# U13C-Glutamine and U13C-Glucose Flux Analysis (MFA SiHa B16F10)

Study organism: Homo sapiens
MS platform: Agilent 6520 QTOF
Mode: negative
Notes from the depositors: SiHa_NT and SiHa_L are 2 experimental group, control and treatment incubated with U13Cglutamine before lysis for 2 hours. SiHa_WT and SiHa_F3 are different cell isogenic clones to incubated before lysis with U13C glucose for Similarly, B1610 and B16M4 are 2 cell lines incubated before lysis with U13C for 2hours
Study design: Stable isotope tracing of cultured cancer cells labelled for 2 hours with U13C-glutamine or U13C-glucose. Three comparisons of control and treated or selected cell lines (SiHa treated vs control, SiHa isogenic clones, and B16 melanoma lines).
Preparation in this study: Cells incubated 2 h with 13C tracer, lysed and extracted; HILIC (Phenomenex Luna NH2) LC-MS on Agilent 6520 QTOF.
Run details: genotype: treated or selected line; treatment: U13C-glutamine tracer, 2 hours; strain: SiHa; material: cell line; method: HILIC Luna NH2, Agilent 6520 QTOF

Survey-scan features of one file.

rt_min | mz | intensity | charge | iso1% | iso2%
21.99 | 340.893 | 1.6e3 | - | - | -
21.99 | 271.881 | 1.5e3 | - | - | -
21.99 | 175.956 | 1.3e3 | - | - | -
22.01 | 390.815 | 1.6e3 | - | - | -
22.01 | 320.890 | 1.3e3 | - | - | -
22.01 | 355.855 | 1.1e3 | - | - | -
22.02 | 502.838 | 3.1e3 | - | - | -
22.02 | 597.838 | 1.7e3 | - | - | -
22.04 | 408.831 | 1.9e3 | - | - | -
22.04 | 434.975 | 1.5e3 | - | - | -
22.04 | 806.988 | 1.5e3 | - | - | -
22.06 | 562.839 | 1.2e3 | - | - | -
22.06 | 512.808 | 1.0e3 | - | - | -
22.07 | 557.179 | 1.4e3 | 2 | 50 | -
22.09 | 195.033 | 1.4e3 | - | - | -
22.11 | 543.961 | 2.6e3 | - | - | -
22.11 | 479.972 | 1.9e3 | - | - | -
22.11 | 382.906 | 1.2e3 | - | - | -
22.11 | 522.841 | 1.2e3 | - | - | -
22.12 | 563.937 | 1.5e3 | - | - | -
22.12 | 565.946 | 1.1e3 | - | - | -
22.12 | 356.852 | 1.0e3 | - | - | -
22.12 | 215.914 | 1.0e3 | - | - | -
22.14 | 296.883 | 1.3e3 | - | - | -
22.14 | 350.856 | 1.3e3 | - | - | -
22.14 | 664.781 | 1.3e3 | - | - | -
22.16 | 543.848 | 1.4e3 | - | - | -
22.16 | 158.929 | 1.2e3 | - | - | -
22.17 | 208.934 | 1.2e3 | - | - | -
22.17 | 597.894 | 1.2e3 | - | - | -
22.17 | 512.798 | 1.1e3 | - | - | -
22.17 | 434.832 | 1.0e3 | - | - | -
22.19 | 254.908 | 2.6e3 | - | - | -
22.19 | 463.998 | 1.7e3 | - | - | -
22.21 | 561.819 | 1.5e3 | - | - | -
22.21 | 176.977 | 1.3e3 | - | - | -
22.22 | 374.856 | 3.0e3 | - | - | -
22.22 | 362.898 | 1.6e3 | - | - | -
22.26 | 330.898 | 2.2e3 | - | - | -
22.26 | 408.828 | 2.1e3 | - | - | -
22.26 | 332.877 | 1.9e3 | - | - | -
22.26 | 390.818 | 1.4e3 | - | - | -
22.26 | 503.835 | 1.3e3 | - | - | -
22.26 | 373.866 | 1.2e3 | - | - | -
22.27 | 422.864 | 1.4e3 | - | - | -
22.27 | 562.838 | 1.4e3 | - | - | -
22.29 | 264.009 | 1.5e3 | - | - | -
22.29 | 330.995 | 1.4e3 | - | - | -
22.29 | 443.871 | 1.2e3 | - | - | -
22.29 | 198.954 | 1.2e3 | - | - | -
22.31 | 319.889 | 2.1e3 | - | - | -
22.31 | 196.993 | 1.3e3 | - | - | -
22.31 | 345.016 | 1.1e3 | - | - | -
22.32 | 150.942 | 1.3e3 | - | - | -
22.34 | 433.295 | 1.1e3 | - | - | -
22.36 | 705.992 | 1.5e3 | - | - | -
22.37 | 348.858 | 2.5e3 | - | - | -
22.37 | 208.074 | 1.2e3 | - | - | -
22.39 | 208.935 | 1.2e3 | - | - | -
22.41 | 260.920 | 3.2e3 | - | - | -
22.41 | 176.932 | 2.2e3 | - | - | -
22.42 | 356.849 | 1.2e3 | - | - | -
22.42 | 839.745 | 1.1e3 | - | - | -
22.44 | 254.958 | 1.5e3 | - | - | -
22.44 | 382.908 | 1.1e3 | - | - | -
22.46 | 332.883 | 1.7e3 | - | - | -
22.46 | 416.270 | 1.1e3 | - | - | -
22.47 | 408.824 | 2.4e3 | - | - | -
22.47 | 198.956 | 1.4e3 | - | - | -
22.47 | 433.292 | 1.0e3 | - | - | -
22.49 | 581.815 | 1.9e3 | - | - | -
22.49 | 276.930 | 1.5e3 | - | - | -
22.49 | 512.801 | 1.2e3 | - | - | -
22.52 | 516.825 | 1.7e3 | - | - | -
22.52 | 492.801 | 1.5e3 | - | - | -
22.52 | 392.846 | 1.3e3 | - | - | -
22.52 | 390.964 | 1.2e3 | - | - | -
22.54 | 484.878 | 1.2e3 | - | - | -
22.56 | 621.822 | 1.9e3 | - | - | -
22.56 | 450.801 | 1.2e3 | - | - | -
22.56 | 272.090 | 1.1e3 | - | - | -
22.57 | 276.924 | 1.5e3 | - | - | -
22.57 | 417.872 | 1.2e3 | - | - | -
22.57 | 345.015 | 1.1e3 | - | - | -
22.59 | 449.287 | 1.0e3 | - | - | -
22.61 | 314.882 | 2.3e3 | - | - | -
22.61 | 196.994 | 1.2e3 | - | - | -
22.62 | 374.851 | 2.4e3 | - | - | -
22.62 | 778.775 | 1.4e3 | - | - | -
22.62 | 582.812 | 1.2e3 | - | - | -
22.62 | 512.794 | 1.2e3 | - | - | -
22.62 | 733.765 | 1.1e3 | - | - | -
22.66 | 317.892 | 2.2e3 | - | - | -
22.66 | 452.824 | 1.9e3 | - | - | -
22.66 | 285.096 | 1.4e3 | - | - | -
22.66 | 561.825 | 1.4e3 | - | - | -
22.66 | 717.760 | 1.1e3 | - | - | -
22.67 | 98.953 | 1.1e3 | - | - | -
22.69 | 512.799 | 1.2e3 | - | - | -
22.69 | 313.898 | 1.1e3 | - | - | -
22.71 | 551.701 | 3.0e3 | - | - | -
22.72 | 1103.392 | 2.6e3 | 1 | 54 | 24
22.72 | 434.972 | 1.7e3 | - | - | -
22.72 | 350.916 | 1.3e3 | - | - | -
22.72 | 503.841 | 1.0e3 | - | - | -
22.72 | 390.860 | 9.8e2 | - | - | -
22.74 | 176.934 | 2.2e3 | - | - | -
22.74 | 381.906 | 1.9e3 | - | - | -
22.74 | 332.884 | 1.7e3 | - | - | -
22.74 | 562.840 | 1.4e3 | - | - | -
22.74 | 193.056 | 1.2e3 | - | - | -
22.74 | 272.937 | 1.1e3 | - | - | -
22.76 | 521.847 | 2.0e3 | - | - | -
22.76 | 350.858 | 1.2e3 | - | - | -
22.77 | 595.801 | 2.2e3 | - | - | -
22.77 | 358.880 | 1.8e3 | - | - | -
22.77 | 561.818 | 1.6e3 | - | - | -
22.77 | 312.839 | 1.4e3 | - | - | -
22.77 | 208.071 | 1.3e3 | - | - | -
22.79 | 551.818 | 1.9e3 | - | - | -
22.79 | 701.799 | 1.8e3 | - | - | -
22.79 | 516.818 | 1.6e3 | - | - | -
22.79 | 195.034 | 1.2e3 | - | - | -
22.79 | 641.781 | 1.0e3 | - | - | -
22.81 | 114.927 | 1.2e3 | - | - | -
22.81 | 613.782 | 1.2e3 | - | - | -
22.82 | 392.852 | 1.5e3 | - | - | -
22.82 | 362.896 | 1.4e3 | - | - | -
22.82 | 312.836 | 1.1e3 | - | - | -
22.84 | 595.804 | 2.1e3 | - | - | -
22.84 | 605.812 | 1.0e3 | - | - | -
22.89 | 839.742 | 1.4e3 | - | - | -
22.89 | 438.884 | 1.2e3 | - | - | -
22.89 | 308.075 | 1.2e3 | - | - | -
22.94 | 559.809 | 1.6e3 | - | - | -
22.96 | 543.849 | 1.4e3 | - | - | -
22.96 | 545.845 | 1.0e3 | - | - | -
22.97 | 176.936 | 1.7e3 | - | - | -
22.97 | 308.080 | 1.4e3 | - | - | -
22.99 | 684.788 | 1.7e3 | - | - | -
22.99 | 624.821 | 1.7e3 | 1 | 42 | -
22.99 | 193.057 | 1.0e3 | - | - | -
23.01 | 331.001 | 1.4e3 | - | - | -
23.01 | 356.847 | 1.2e3 | - | - | -
23.01 | 235.923 | 1.1e3 | - | - | -
23.01 | 725.792 | 1.0e3 | - | - | -
23.02 | 761.767 | 2.4e3 | - | - | -
23.02 | 551.808 | 1.7e3 | - | - | -
23.02 | 390.814 | 1.3e3 | - | - | -
23.02 | 313.901 | 1.3e3 | - | - | -
23.02 | 208.936 | 1.2e3 | - | - | -
23.02 | 736.761 | 1.1e3 | - | - | -
23.02 | 308.078 | 1.1e3 | - | - | -
23.04 | 358.882 | 1.4e3 | - | - | -
23.04 | 355.857 | 1.2e3 | - | - | -
23.06 | 272.933 | 1.1e3 | - | - | -
23.07 | 307.080 | 1.9e3 | - | - | -
23.07 | 576.821 | 1.4e3 | - | - | -
23.07 | 392.852 | 1.3e3 | - | - | -
23.07 | 208.072 | 1.2e3 | - | - | -
23.07 | 812.750 | 1.2e3 | - | - | -
23.09 | 492.801 | 1.8e3 | - | - | -
23.11 | 595.804 | 2.5e3 | - | - | -
23.11 | 484.879 | 1.0e3 | - | - | -
23.12 | 254.958 | 1.6e3 | - | - | -
23.12 | 865.742 | 1.1e3 | - | - | -
23.14 | 674.795 | 1.3e3 | - | - | -
23.14 | 382.901 | 1.2e3 | - | - | -
23.14 | 555.813 | 1.0e3 | - | - | -
23.16 | 379.909 | 2.8e3 | - | - | -
23.16 | 683.790 | 2.5e3 | - | - | -
23.16 | 516.818 | 1.9e3 | - | - | -
23.16 | 390.818 | 1.4e3 | - | - | -
23.17 | 330.897 | 1.9e3 | - | - | -
23.17 | 603.815 | 1.2e3 | - | - | -
23.17 | 422.859 | 1.1e3 | - | - | -
23.19 | 116.963 | 2.3e3 | - | - | -
23.19 | 373.864 | 1.4e3 | - | - | -
23.19 | 864.745 | 1.4e3 | - | - | -
23.19 | 312.836 | 1.3e3 | - | - | -
23.21 | 176.979 | 1.1e3 | - | - | -
23.22 | 285.096 | 1.5e3 | - | - | -
23.22 | 264.008 | 1.4e3 | - | - | -
23.22 | 641.781 | 1.3e3 | - | - | -
23.22 | 296.883 | 1.3e3 | - | - | -
23.24 | 254.907 | 2.9e3 | - | - | -
23.24 | 392.850 | 1.5e3 | - | - | -
23.24 | 350.917 | 1.3e3 | - | - | -
23.26 | 362.898 | 1.4e3 | - | - | -
23.26 | 512.795 | 1.3e3 | - | - | -
23.27 | 340.896 | 1.8e3 | - | - | -
23.27 | 503.836 | 1.0e3 | - | - | -
23.27 | 355.854 | 9.9e2 | - | - | -
23.29 | 681.793 | 2.9e3 | - | - | -
23.29 | 562.830 | 1.3e3 | - | - | -
23.29 | 196.996 | 1.2e3 | - | - | -
23.29 | 198.954 | 1.2e3 | - | - | -
23.31 | 699.796 | 2.1e3 | - | - | -
23.31 | 864.739 | 1.7e3 | - | - | -
23.31 | 863.744 | 1.3e3 | - | - | -
23.31 | 785.763 | 1.1e3 | - | - | -
23.32 | 374.854 | 2.5e3 | - | - | -
23.32 | 285.048 | 2.5e3 | - | - | -
23.32 | 408.832 | 2.0e3 | - | - | -
23.32 | 320.887 | 1.6e3 | - | - | -
23.34 | 193.055 | 1.4e3 | - | - | -
23.36 | 538.805 | 1.4e3 | 1 | 38 | -
23.36 | 157.947 | 9.8e2 | - | - | -
23.37 | 332.879 | 1.9e3 | - | - | -
23.37 | 345.015 | 1.3e3 | - | - | -
23.37 | 942.716 | 1.2e3 | - | - | -
23.37 | 313.898 | 1.2e3 | - | - | -
23.39 | 381.906 | 2.0e3 | - | - | -
23.39 | 516.800 | 1.9e3 | - | - | -
23.39 | 390.816 | 1.6e3 | - | - | -
23.39 | 516.848 | 1.3e3 | - | - | -
23.39 | 508.806 | 9.8e2 | - | - | -
23.41 | 556.812 | 1.3e3 | - | - | -
23.42 | 362.900 | 1.3e3 | - | - | -
23.42 | 350.913 | 1.2e3 | - | - | -
23.44 | 317.892 | 2.2e3 | - | - | -
23.44 | 276.928 | 1.6e3 | - | - | -
23.44 | 702.797 | 1.4e3 | - | - | -
23.44 | 434.975 | 1.4e3 | - | - | -
23.44 | 198.952 | 1.2e3 | - | - | -
23.46 | 270.930 | 1.9e3 | - | - | -
23.46 | 820.737 | 1.0e3 | - | - | -
23.46 | 137.043 | 1.0e3 | - | - | -
23.49 | 176.931 | 1.8e3 | - | - | -
23.49 | 598.822 | 1.5e3 | - | - | -
23.49 | 450.787 | 1.4e3 | - | - | -
23.49 | 254.955 | 1.4e3 | - | - | -
23.52 | 332.883 | 1.9e3 | - | - | -
23.52 | 705.992 | 1.5e3 | - | - | -
23.54 | 615.721 | 2.3e3 | - | - | -
23.54 | 348.860 | 2.1e3 | - | - | -
23.54 | 551.813 | 2.1e3 | - | - | -
23.54 | 742.758 | 1.6e3 | - | - | -
23.54 | 786.760 | 1.6e3 | - | - | -
23.56 | 595.798 | 2.6e3 | - | - | -
23.56 | 805.770 | 1.2e3 | - | - | -
23.56 | 777.774 | 1.2e3 | - | - | -
23.56 | 272.935 | 1.0e3 | - | - | -
23.57 | 561.811 | 1.9e3 | - | - | -
23.57 | 674.798 | 1.4e3 | - | - | -
23.59 | 272.881 | 2.6e3 | - | - | -
23.61 | 215.913 | 1.2e3 | - | - | -
23.62 | 658.791 | 2.7e3 | - | - | -
23.62 | 168.964 | 1.8e3 | - | - | -
23.62 | 275.108 | 1.5e3 | - | - | -
23.62 | 702.798 | 1.3e3 | - | - | -
23.62 | 486.804 | 1.1e3 | - | - | -
23.64 | 408.828 | 2.5e3 | - | - | -
23.64 | 176.935 | 1.9e3 | - | - | -
23.64 | 593.779 | 1.5e3 | - | - | -
23.64 | 840.742 | 1.2e3 | - | - | -
23.66 | 655.794 | 3.1e3 | - | - | -
23.66 | 390.964 | 1.5e3 | - | - | -
23.66 | 538.800 | 1.5e3 | - | - | -
23.66 | 616.219 | 1.4e3 | - | - | -
23.66 | 434.839 | 1.1e3 | - | - | -
23.66 | 737.771 | 1.0e3 | - | - | -
23.67 | 672.753 | 1.7e3 | - | - | -
23.67 | 198.955 | 1.3e3 | - | - | -
23.67 | 590.768 | 1.1e3 | - | - | -
23.67 | 265.004 | 1.0e3 | - | - | -
23.69 | 637.786 | 2.7e3 | - | - | -
23.69 | 559.809 | 1.8e3 | - | - | -
23.69 | 459.831 | 1.5e3 | - | - | -
23.69 | 373.865 | 1.5e3 | - | - | -
23.69 | 382.904 | 1.2e3 | - | - | -
23.69 | 562.824 | 1.2e3 | - | - | -
23.71 | 319.889 | 2.2e3 | - | - | -
23.71 | 356.995 | 1.7e3 | - | - | -
23.72 | 598.815 | 1.2e3 | - | - | -
23.74 | 759.770 | 2.5e3 | - | - | -
23.74 | 356.850 | 1.2e3 | - | - | -
23.76 | 314.880 | 3.0e3 | - | - | -
23.76 | 516.821 | 1.9e3 | - | - | -
23.76 | 176.933 | 1.6e3 | - | - | -
23.76 | 459.826 | 1.6e3 | - | - | -
23.76 | 865.739 | 1.2e3 | - | - | -
23.76 | 176.978 | 1.2e3 | - | - | -
23.77 | 276.927 | 1.5e3 | - | - | -
23.77 | 422.863 | 1.1e3 | - | - | -
23.77 | 271.882 | 1.1e3 | - | - | -
23.79 | 295.890 | 2.2e3 | - | - | -
23.79 | 177.037 | 1.2e3 | - | - | -
23.81 | 741.759 | 1.0e3 | - | - | -
23.81 | 255.234 | 1.0e3 | - | - | -
23.82 | 432.833 | 2.6e3 | - | - | -
23.82 | 866.734 | 1.0e3 | - | - | -
23.84 | 174.058 | 1.9e3 | - | - | -
23.84 | 450.793 | 1.5e3 | - | - | -
23.84 | 345.014 | 1.3e3 | - | - | -
23.86 | 434.830 | 1.4e3 | - | - | -
23.87 | 195.032 | 1.1e3 | - | - | -
23.89 | 350.912 | 1.3e3 | - | - | -
23.89 | 715.760 | 1.1e3 | - | - | -
23.91 | 699.791 | 1.7e3 | - | - | -
23.91 | 624.822 | 1.1e3 | - | - | -
23.91 | 443.870 | 1.1e3 | - | - | -
23.92 | 408.831 | 2.2e3 | - | - | -
23.94 | 673.774 | 1.1e3 | - | - | -
23.94 | 943.716 | 1.0e3 | - | - | -
23.96 | 598.821 | 1.5e3 | - | - | -
23.96 | 555.814 | 1.2e3 | - | - | -
23.97 | 561.818 | 1.9e3 | - | - | -
23.97 | 674.789 | 1.7e3 | - | - | -
23.97 | 762.766 | 1.7e3 | - | - | -
23.99 | 640.782 | 2.4e3 | - | - | -
23.99 | 265.008 | 1.0e3 | - | - | -
24.01 | 216.915 | 1.1e3 | - | - | -
24.02 | 275.882 | 2.9e3 | - | - | -
24.02 | 516.808 | 2.2e3 | - | - | -
24.02 | 362.898 | 1.3e3 | - | - | -
24.04 | 176.934 | 1.9e3 | - | - | -
24.04 | 512.798 | 1.4e3 | - | - | -
24.04 | 296.884 | 1.2e3 | - | - | -
24.06 | 272.882 | 2.2e3 | - | - | -
24.06 | 374.859 | 2.1e3 | - | - | -
24.06 | 543.844 | 9.8e2 | - | - | -
24.07 | 698.760 | 1.6e3 | - | - | -
24.07 | 390.827 | 1.4e3 | - | - | -
24.07 | 624.818 | 1.2e3 | - | - | -
24.07 | 215.913 | 1.1e3 | - | - | -
24.07 | 673.782 | 1.0e3 | - | - | -
24.07 | 410.824 | 1.0e3 | - | - | -
24.09 | 690.761 | 1.1e3 | - | - | -
24.11 | 450.790 | 1.5e3 | - | - | -
24.11 | 434.834 | 1.2e3 | - | - | -
24.12 | 516.816 | 2.2e3 | - | - | -
24.12 | 408.827 | 2.1e3 | - | - | -
24.12 | 358.880 | 1.9e3 | - | - | -
24.14 | 743.761 | 1.2e3 | - | - | -
24.16 | 438.884 | 1.2e3 | - | - | -
24.16 | 562.827 | 1.1e3 | - | - | -
24.17 | 486.801 | 1.2e3 | - | - | -
24.17 | 350.913 | 1.2e3 | - | - | -
24.19 | 254.958 | 1.2e3 | - | - | -
24.21 | 400.862 | 2.0e3 | - | - | -
24.21 | 175.960 | 1.3e3 | - | - | -
24.21 | 177.040 | 1.3e3 | - | - | -
24.21 | 777.770 | 1.1e3 | - | - | -
24.22 | 673.772 | 1.0e3 | - | - | -
24.22 | 382.903 | 1.0e3 | - | - | -
24.24 | 838.744 | 2.0e3 | 1 | 73 | -
24.24 | 623.822 | 1.5e3 | - | - | -
24.24 | 422.859 | 1.2e3 | - | - | -
24.29 | 864.738 | 1.7e3 | - | - | -
24.29 | 512.801 | 1.3e3 | - | - | -
24.31 | 314.881 | 2.6e3 | - | - | -
24.31 | 272.885 | 1.6e3 | - | - | -
24.31 | 275.109 | 1.3e3 | - | - | -
24.31 | 777.775 | 1.1e3 | - | - | -
24.32 | 390.816 | 1.5e3 | - | - | -
24.34 | 512.791 | 1.4e3 | - | - | -
24.34 | 417.872 | 1.2e3 | - | - | -
24.34 | 208.937 | 1.0e3 | - | - | -
24.34 | 728.783 | 9.9e2 | - | - | -
24.37 | 332.883 | 2.1e3 | - | - | -
24.37 | 450.800 | 9.9e2 | - | - | -
24.39 | 348.860 | 1.7e3 | - | - | -
24.41 | 330.899 | 1.7e3 | - | - | -
24.41 | 561.811 | 1.7e3 | - | - | -
24.41 | 538.804 | 1.4e3 | - | - | -
24.42 | 880.022 | 1.2e3 | - | - | -
24.42 | 956.974 | 1.1e3 | - | - | -
24.42 | 641.781 | 1.1e3 | - | - | -
24.42 | 1041.039 | 1.1e3 | - | - | -
24.42 | 256.876 | 1.0e3 | - | - | -
24.44 | 551.811 | 2.0e3 | - | - | -
24.47 | 195.034 | 1.6e3 | - | - | -
24.47 | 863.742 | 1.3e3 | - | - | -
24.47 | 410.829 | 1.0e3 | - | - | -
24.49 | 837.747 | 1.4e3 | - | - | -
24.49 | 215.912 | 1.1e3 | - | - | -
24.51 | 654.753 | 1.2e3 | - | - | -
24.51 | 806.763 | 1.0e3 | - | - | -
24.52 | 512.799 | 1.5e3 | - | - | -
24.52 | 176.980 | 1.1e3 | - | - | -
24.52 | 433.833 | 1.1e3 | - | - | -
24.54 | 983.002 | 1.4e3 | - | - | -
24.56 | 254.907 | 2.9e3 | - | - | -
24.56 | 358.882 | 1.5e3 | - | - | -
24.61 | 516.816 | 2.0e3 | - | - | -
24.61 | 593.779 | 1.8e3 | - | - | -
24.61 | 478.843 | 1.7e3 | - | - | -
24.61 | 390.819 | 1.3e3 | - | - | -
24.61 | 813.748 | 1.2e3 | - | - | -
24.62 | 314.880 | 2.7e3 | - | - | -
24.62 | 270.930 | 1.3e3 | - | - | -
24.62 | 806.990 | 1.3e3 | - | - | -
24.62 | 460.828 | 1.0e3 | - | - | -
24.64 | 374.852 | 2.7e3 | - | - | -
24.64 | 332.884 | 1.9e3 | - | - | -
24.64 | 373.867 | 1.7e3 | - | - | -
24.64 | 555.816 | 1.2e3 | - | - | -
24.64 | 522.838 | 1.1e3 | - | - | -
24.66 | 551.816 | 2.1e3 | - | - | -
